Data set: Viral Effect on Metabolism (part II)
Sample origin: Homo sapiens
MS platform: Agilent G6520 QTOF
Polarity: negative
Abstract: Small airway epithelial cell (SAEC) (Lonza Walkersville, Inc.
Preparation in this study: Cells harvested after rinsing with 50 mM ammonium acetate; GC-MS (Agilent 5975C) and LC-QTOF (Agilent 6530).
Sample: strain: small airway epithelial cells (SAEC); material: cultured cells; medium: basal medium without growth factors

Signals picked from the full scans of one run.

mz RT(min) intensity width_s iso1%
585.365 2.86 1.2e3 9 -
761.554 2.86 1.1e3 8 -
534.350 2.86 1.0e3 11 -
541.340 2.88 2.1e3 9 36
1061.602 2.88 1.3e3 17 58
344.116 2.88 1.2e3 43 -
494.968 2.89 2.5e3 36 -
1117.660 2.89 1.7e3 18 51
335.224 2.89 1.5e3 8 -
347.010 2.89 1.1e3 59 -
1085.613 2.89 1.1e3 6 71
707.351 2.89 1.0e3 7 -
484.289 2.89 1.0e3 11 -
439.272 2.91 3.1e3 8 31
693.468 2.91 2.8e3 11 40
430.973 2.91 2.4e3 44 -
715.466 2.91 2.4e3 4 -
483.298 2.91 2.2e3 8 -
527.321 2.91 1.5e3 10 -
763.558 2.91 1.3e3 14 -
792.541 2.91 1.1e3 30 -
531.315 2.91 1.0e3 9 -
691.453 2.93 3.6e3 11 39
530.320 2.93 3.3e3 10 -
380.976 2.93 2.5e3 53 -
806.431 2.93 2.4e3 13 -
506.318 2.93 1.9e3 7 -
205.053 2.93 1.6e3 38 -
526.291 2.93 1.4e3 13 -
528.309 2.93 1.3e3 10 -
131.034 2.93 1.2e3 9 -
689.448 2.93 9.9e2 11 -
503.293 2.94 2.5e3 13 -
663.325 2.94 2.3e3 9 40
504.303 2.94 2.1e3 11 40
524.274 2.94 1.1e3 10 -
767.372 2.96 2.2e3 11 42
257.046 2.96 1.3e3 49 -
421.047 2.96 1.1e3 46 -
822.423 2.98 3.0e3 11 38
